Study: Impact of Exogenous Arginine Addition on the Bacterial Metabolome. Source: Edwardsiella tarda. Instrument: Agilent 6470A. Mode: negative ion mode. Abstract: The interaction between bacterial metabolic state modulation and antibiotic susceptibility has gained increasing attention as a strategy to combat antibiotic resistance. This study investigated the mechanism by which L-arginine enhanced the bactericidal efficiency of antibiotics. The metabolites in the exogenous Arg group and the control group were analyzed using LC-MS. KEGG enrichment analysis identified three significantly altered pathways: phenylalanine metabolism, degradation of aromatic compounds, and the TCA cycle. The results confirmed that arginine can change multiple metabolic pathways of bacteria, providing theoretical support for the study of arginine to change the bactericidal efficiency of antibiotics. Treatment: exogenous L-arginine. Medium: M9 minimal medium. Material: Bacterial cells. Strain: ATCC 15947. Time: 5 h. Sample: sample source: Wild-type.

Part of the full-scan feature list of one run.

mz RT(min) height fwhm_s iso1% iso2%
291.883 1.13 7.4e6 6 6 -
421.841 1.13 7.2e6 4 8 4
450.844 1.13 6.6e6 4 10 42
372.901 1.13 5.0e6 5 7 -
178.948 1.13 4.2e6 5 - -
204.966 1.13 4.2e6 5 - -
564.829 1.13 4.2e6 3 - -
164.926 1.14 1.0e7 6 2 33
246.886 1.14 6.3e6 6 - -
294.885 1.14 4.1e6 4 - -
242.943 1.21 7.8e6 10 4 -
134.864 1.22 2.0e7 7 - -
132.867 1.22 1.9e7 8 - -
136.862 1.22 6.6e6 7 - -
258.916 1.22 5.3e6 6 - -
112.984 1.23 3.4e7 6 2 1
207.931 1.23 2.9e7 211 - -
225.897 1.23 1.4e7 16 3 32
197.902 1.23 6.9e6 15 - -
180.972 1.23 6.4e6 5 - -
128.958 1.23 4.2e6 7 - -
173.925 1.25 5.7e6 10 - -
214.048 1.30 1.8e7 5 6 -
160.841 1.31 7.6e6 5 - -
162.838 1.31 7.1e6 5 3 32
197.808 1.32 2.8e7 5 - -
195.811 1.32 2.3e7 5 - -
199.804 1.32 1.4e7 5 - -
205.839 1.35 2.7e7 7 - -
207.836 1.35 2.6e7 7 - -
209.833 1.35 8.7e6 7 - -
157.862 1.35 5.1e6 10 - -
215.868 1.36 1.3e7 16 2 63
116.927 1.40 5.4e7 40 - -
185.021 1.40 6.4e6 5 4 2
224.803 1.40 4.8e6 6 - -
126.904 1.41 7.1e6 7 - -
116.928 1.42 5.5e7 2 - -
219.931 1.47 1.1e7 4 4 -
203.936 1.47 5.7e6 3 - -
142.995 1.47 5.0e6 5 - -
174.933 1.47 4.5e6 5 - -
235.926 1.49 4.2e7 184 4 2
116.927 1.53 6.3e7 9 - -
116.927 1.58 6.7e7 18 0 1
117.927 1.61 8.1e6 222 7 -
115.920 1.65 1.2e7 210 - -
144.922 1.65 6.0e6 209 - -
173.925 1.65 5.9e6 14 - -
285.908 1.75 4.6e6 240 - -
248.960 1.77 5.4e6 6 4 -
112.985 1.78 3.5e8 6 2 -
112.985 1.85 2.3e8 8 - -
116.927 1.85 5.2e7 3 - -
116.927 1.87 5.1e7 6 - -
205.839 1.89 6.6e6 177 - -
207.836 1.89 6.6e6 177 - -
116.927 2.04 5.4e7 8 - -
112.984 2.10 5.8e7 5 - -
116.927 2.14 5.4e7 3 - -
112.985 2.17 4.5e7 2 - -
128.034 2.19 5.7e6 8 6 -
116.927 2.25 5.1e7 6 - -
116.927 2.40 5.0e7 7 - -
116.927 2.47 4.9e7 5 - -
116.927 2.51 4.8e7 7 - -
116.927 2.61 4.7e7 10 - -
116.928 2.67 4.5e7 2 - -
116.927 2.77 4.5e7 4 0 -
116.927 2.84 4.6e7 4 0 -
116.927 3.02 4.4e7 5 - -
116.928 3.10 4.1e7 2 - -
116.927 3.15 4.2e7 10 - -
116.927 3.33 4.0e7 9 - -
116.927 3.59 3.9e7 3 - -
116.928 3.62 3.9e7 3 - -
116.927 4.00 3.7e7 12 - -
116.927 4.27 3.6e7 17 - -
116.927 4.49 3.6e7 4 - -
116.928 4.76 2.9e7 2 - -
127.014 4.77 5.1e6 304 - -
513.593 4.87 9.7e6 5 40 -
948.766 4.88 8.6e6 4 71 -
1080.334 4.88 6.6e6 4 97 -
1029.792 4.88 5.2e6 5 85 -
918.280 4.89 1.6e7 4 78 -
999.307 4.89 1.1e7 4 80 -
867.739 4.89 1.1e7 6 71 -
786.712 4.89 5.5e6 5 70 -
756.229 4.90 6.7e7 5 67 -
837.254 4.90 3.0e7 4 68 -
790.220 4.90 4.7e6 5 70 -
675.201 4.91 3.5e7 4 55 -
1351.407 4.91 5.5e6 4 63 26
594.172 4.93 7.1e6 4 48 -
619.237 4.93 7.0e6 7 32 7
1189.354 4.93 5.2e6 4 51 19
523.169 4.95 3.7e7 4 25 5
887.261 4.95 4.2e6 4 74 -
545.150 4.95 4.1e6 4 27 -
1192.436 4.97 2.7e7 4 115 -
806.235 4.97 5.5e6 5 70 -
1203.426 4.97 4.4e6 4 111 -
730.245 5.00 1.3e7 4 37 -
134.883 5.01 1.3e7 2 - -
134.939 5.01 7.8e6 2 - -
1213.445 5.03 3.5e8 4 108 -
1224.429 5.03 3.6e7 5 119 -
134.828 5.03 1.5e7 4 - -
1235.419 5.03 5.2e6 6 127 -
134.995 5.03 4.8e6 4 - -
529.606 5.06 5.9e6 7 46 -
179.034 5.07 6.0e6 8 10 -
920.376 5.08 8.8e6 4 44 13
354.106 5.10 9.5e6 4 13 -
403.556 5.14 7.1e6 6 27 -
635.281 5.20 5.2e6 4 62 -
430.011 5.28 6.7e6 12 30 -
181.050 5.29 1.8e7 4 10 -
145.050 5.30 8.1e6 4 7 -
171.012 5.33 1.9e7 6 8 5
235.926 5.33 1.0e7 56 - -
399.101 5.34 3.8e7 5 16 4
699.297 5.35 4.9e6 4 36 7
293.100 5.37 4.4e6 4 12 -
209.004 5.40 4.1e6 25 - -
137.023 5.43 1.9e7 4 8 -
499.124 5.44 8.8e6 5 21 5
165.019 5.49 2.4e7 5 9 -
130.991 5.50 8.0e6 18 - -
144.066 5.50 7.4e6 5 6 -
194.988 5.50 6.4e6 16 - -
175.061 5.52 3.4e7 4 8 -
159.065 5.52 5.7e6 4 8 -
419.157 5.54 5.2e6 4 21 -
121.028 5.55 3.0e8 2 8 -
226.994 5.56 7.7e6 23 6 -
241.010 5.57 6.8e6 24 7 -
178.050 5.58 9.7e6 5 9 -
129.055 5.59 5.7e7 7 7 -
197.042 5.59 5.8e6 5 9 -
400.174 5.60 2.1e7 5 18 3
255.052 5.60 1.0e7 6 13 -
368.148 5.60 7.7e6 5 15 -
186.113 5.61 1.8e7 4 10 -
383.159 5.61 1.6e7 5 15 -
157.050 5.61 1.1e7 4 7 -
163.039 5.62 4.5e7 6 11 -
231.027 5.63 9.4e6 6 10 -
135.044 5.63 7.1e6 4 10 -
167.034 5.63 5.7e6 4 - -
225.007 5.63 4.5e6 6 - -
250.995 5.64 4.2e6 12 - -
686.374 5.65 4.7e6 4 34 -
371.147 5.66 9.2e6 5 15 6
172.097 5.67 1.4e7 4 7 -
354.132 5.67 7.4e6 6 15 -
149.023 5.69 1.7e7 5 9 -
168.989 5.70 4.4e7 5 4 -
212.979 5.70 2.2e7 5 5 -
558.315 5.70 1.3e7 4 27 -
329.124 5.70 1.0e7 4 17 -
283.119 5.70 5.4e6 4 19 -
280.952 5.71 4.5e6 4 - -
173.081 5.72 1.7e7 4 8 -
195.063 5.72 4.3e6 4 - -
162.998 5.72 4.2e6 15 - -
197.081 5.73 1.8e7 4 10 -
153.091 5.73 1.2e7 4 9 -
273.017 5.73 7.5e6 18 9 -
265.069 5.73 5.9e6 4 12 -
235.061 5.73 4.6e6 4 - -
179.034 5.73 4.2e6 4 - -
299.078 5.74 1.3e7 4 16 -
131.070 5.75 4.4e7 4 7 -
157.086 5.75 1.0e7 4 9 -
199.058 5.75 6.1e6 4 - -
165.055 5.76 6.5e7 4 11 -
233.043 5.76 9.8e6 4 11 -
119.049 5.76 6.7e6 4 - -
147.044 5.76 4.9e6 4 - -
183.066 5.78 6.7e7 4 10 -
139.075 5.78 1.4e7 4 8 -
251.053 5.78 6.2e6 4 12 -
273.035 5.78 5.2e6 4 - -
144.044 5.79 9.9e6 4 - -
283.083 5.79 4.8e6 4 16 -
170.987 5.80 4.3e6 33 - -
259.001 5.81 1.2e7 19 7 -
518.618 5.83 1.2e7 8 45 -
171.065 5.84 2.3e7 4 9 -
221.946 5.84 1.8e7 75 4 -
127.075 5.84 5.3e6 4 - -
230.082 5.84 4.6e6 4 - -
280.952 5.84 4.2e6 5 - -
180.988 5.85 1.5e7 8 5 33
244.985 5.85 1.3e7 8 6 -
168.102 5.86 7.4e6 4 - -
343.139 5.86 4.3e6 4 - -
193.050 5.87 6.5e6 5 - -
230.988 5.87 4.5e6 11 - -
305.023 5.88 5.5e6 26 - -
138.019 5.89 5.5e7 4 7 -
276.991 5.89 9.7e6 13 - -
669.347 5.89 6.4e6 4 34 -
319.001 5.89 5.1e6 41 - -
333.017 5.89 4.5e6 30 - -
241.073 5.90 4.2e7 4 13 -
323.013 5.90 9.5e6 24 10 -
309.060 5.90 8.3e6 4 13 -
277.067 5.90 6.2e6 4 - -
187.097 5.91 9.4e7 4 11 -
209.079 5.91 3.3e7 4 9 -
291.007 5.91 1.2e7 20 - -
192.988 5.91 9.3e6 14 - -
173.081 5.91 6.2e6 4 - -
125.096 5.91 4.4e6 4 - -
116.927 5.92 5.2e7 145 - -
117.927 5.92 6.5e6 144 - -
171.102 5.93 7.6e7 4 10 -
239.090 5.93 9.3e6 4 11 -
186.113 5.93 8.1e6 4 - -
203.128 5.93 6.5e6 4 - -
254.101 5.93 6.0e6 5 - -
271.116 5.93 5.8e6 4 - -
336.992 5.93 4.1e6 44 - -
121.028 5.94 1.3e7 5 - -
189.016 5.94 6.6e6 4 - -
351.008 5.94 5.4e6 37 - -
116.049 5.95 2.3e7 4 8 -
144.065 5.95 1.2e7 4 - -
178.050 5.95 9.8e6 4 11 -
188.071 5.95 4.9e6 4 - -
337.029 5.95 4.4e6 26 - -
247.000 5.96 5.5e6 32 - -
214.144 5.97 1.4e7 4 11 -
183.004 5.98 1.1e7 4 6 -
228.989 5.98 4.6e6 17 - -
179.034 6.01 5.0e6 5 - -
298.943 6.03 2.2e8 4 5 5
137.023 6.03 1.2e8 4 8 -
205.011 6.03 9.3e6 4 - -
262.976 6.03 4.2e6 4 - -
302.985 6.04 4.8e6 5 - -
355.020 6.07 7.0e6 30 - -
339.007 6.07 6.2e6 34 - -
401.004 6.07 5.0e6 39 - -
383.014 6.07 4.9e6 38 - -
307.001 6.07 4.7e6 49 - -
201.113 6.08 2.6e7 4 10 -
223.095 6.08 8.7e6 4 - -
165.055 6.08 5.6e6 4 - -
204.989 6.08 5.3e6 22 - -
308.998 6.09 1.0e7 24 9 -
207.066 6.09 5.4e6 4 - -
300.991 6.10 4.2e6 42 - -
296.997 6.11 7.5e6 8 - -
368.998 6.11 5.1e6 40 - -
236.096 6.12 9.2e6 5 - -
185.117 6.12 4.6e6 5 - -
264.991 6.13 8.3e6 9 - -
373.010 6.14 8.7e6 31 12 -
415.020 6.14 4.2e6 36 - -
228.160 6.15 3.5e7 4 13 -
341.004 6.15 1.0e7 32 - -
514.284 6.15 7.8e6 4 27 -
405.016 6.15 6.9e6 30 - -
387.026 6.15 6.1e6 25 - -
326.988 6.15 4.9e6 30 - -
296.148 6.15 4.6e6 4 - -
242.986 6.15 4.5e6 24 - -
371.014 6.15 4.3e6 37 - -
294.982 6.15 4.2e6 7 - -
391.001 6.16 6.2e6 33 - -
236.995 6.16 4.2e6 24 - -
135.044 6.17 6.8e6 5 - -
203.032 6.18 6.0e6 4 - -
152.034 6.19 6.3e6 4 - -
223.097 6.20 5.0e6 4 - -
209.094 6.23 6.4e6 5 - -
320.997 6.25 4.8e6 27 - -
389.005 6.25 4.2e6 41 - -
340.153 6.28 9.3e6 4 15 -
437.023 6.28 5.1e6 33 - -
215.128 6.29 1.8e7 4 11 -
237.110 6.29 6.4e6 4 - -
423.007 6.29 5.8e6 38 - -
356.998 6.30 6.7e6 29 - -
165.091 6.31 1.6e8 2 21 1
305.003 6.31 4.1e6 36 - -
256.985 6.32 5.9e6 7 - -
165.091 6.33 3.2e8 2 11 -
211.097 6.33 9.0e6 4 - -
149.060 6.33 7.7e6 4 - -
199.133 6.33 7.3e6 4 - -
179.070 6.33 6.3e6 7 - -
310.014 6.33 4.4e6 4 - -
384.179 6.33 4.1e6 4 - -
433.011 6.34 4.9e6 37 - -
378.151 6.35 4.3e6 4 - -
374.989 6.35 4.1e6 26 - -
242.176 6.36 1.4e8 4 17 1
310.163 6.36 1.9e7 4 14 -
264.158 6.36 1.1e7 4 14 -
227.128 6.38 6.6e6 4 - -
358.994 6.39 7.0e6 32 - -
435.957 6.40 2.9e7 5 7 8
455.014 6.40 4.8e6 38 - -
221.118 6.40 4.2e6 4 - -
289.106 6.41 6.5e6 4 - -
426.145 6.42 6.2e6 4 - -
314.988 6.42 4.2e6 10 - -
209.154 6.43 1.5e7 4 13 -
253.144 6.43 1.5e7 4 15 -
321.132 6.43 8.7e6 4 18 -
374.245 6.44 1.8e8 4 25 3
420.251 6.44 7.0e7 4 25 4
431.171 6.46 4.4e6 4 25 -
193.086 6.48 1.4e7 4 10 -
207.102 6.48 1.4e7 4 14 -
251.092 6.48 4.4e6 4 - -
229.144 6.52 1.1e7 4 14 -
251.126 6.52 4.4e6 4 - -
484.268 6.54 1.2e7 4 23 -
318.981 6.56 4.2e6 17 - -
463.283 6.61 1.0e7 24 26 -
248.097 6.61 7.2e6 4 11 -
455.241 6.66 9.6e6 8 23 -
309.171 6.67 8.7e6 4 18 -
293.176 6.72 2.0e7 4 19 -
236.105 6.72 8.7e6 4 15 -
361.163 6.72 8.2e6 4 19 -
239.128 6.72 5.7e6 4 - -
221.154 6.72 5.3e6 4 16 -
243.160 6.77 9.2e6 4 14 -
263.165 6.82 8.0e6 4 18 -
464.242 6.85 3.4e7 4 23 -
532.229 6.85 5.2e6 5 24 -
270.207 6.85 4.4e6 4 14 -
368.184 6.88 5.0e6 4 16 -
466.258 6.93 7.9e7 4 25 4
534.245 6.93 1.4e7 4 23 5
497.252 6.95 7.2e6 10 26 -
353.113 6.96 5.3e6 5 14 -
285.126 6.97 3.8e7 5 15 2
194.082 7.00 3.5e7 4 12 -
248.960 7.03 2.3e7 129 - -
287.223 7.03 6.9e6 4 18 -
435.215 7.04 1.2e7 10 23 -
437.232 7.05 3.3e7 10 22 4
505.218 7.05 4.4e6 10 24 -
112.985 7.07 7.5e7 4 - -
242.943 7.20 6.1e6 131 - -
352.226 7.20 5.1e6 4 16 -
112.985 7.21 7.7e7 13 - -
174.955 7.21 1.8e7 135 - -
180.972 7.21 1.5e7 133 - -
269.131 7.21 7.7e6 5 16 -
266.103 7.25 1.1e7 4 14 -
112.985 7.29 7.3e7 4 - -
316.948 7.30 1.8e7 119 - -
233.154 7.30 1.1e7 4 17 -
384.935 7.30 9.3e6 111 - -
112.985 7.35 6.9e7 2 - -
310.931 7.37 4.3e6 120 - -
112.985 7.39 6.8e7 2 - -
463.283 7.41 1.3e7 15 25 -
452.922 7.41 5.5e6 108 9 -
396.216 7.43 1.8e7 4 18 3
112.984 7.50 7.0e7 11 - -
269.212 7.56 7.2e6 5 17 -
484.233 7.59 5.3e7 5 23 4
552.219 7.59 5.7e6 5 22 6
396.216 7.62 5.2e7 4 20 3
464.203 7.62 9.4e6 4 22 3
112.985 7.67 6.9e7 2 - -
221.154 7.67 6.7e6 4 15 -
422.232 7.70 9.5e7 5 24 4
490.219 7.70 1.8e7 4 22 4
225.185 7.70 7.8e6 5 16 -
558.206 7.70 5.4e6 4 22 5
112.985 7.76 6.9e7 5 - -
271.228 7.82 4.4e6 7 16 -
453.226 7.83 1.5e7 6 22 4
367.189 7.86 7.7e6 5 18 3
130.943 7.87 3.0e7 138 - -
100.932 7.87 9.4e6 156 - -
225.185 7.87 7.7e6 5 16 -
422.232 7.88 2.7e8 4 23 4
490.219 7.88 4.2e7 5 23 4
558.206 7.88 1.0e7 5 23 6
626.194 7.88 5.5e6 5 26 6
466.258 7.90 3.5e7 5 23 4
534.244 7.91 4.6e6 5 24 5
250.145 7.92 1.2e7 4 - -
130.943 7.99 2.8e7 7 - -
317.140 7.99 5.7e6 6 15 5
249.153 8.00 6.0e7 6 14 5
367.189 8.01 1.1e7 6 18 3
410.231 8.02 4.3e6 4 19 -
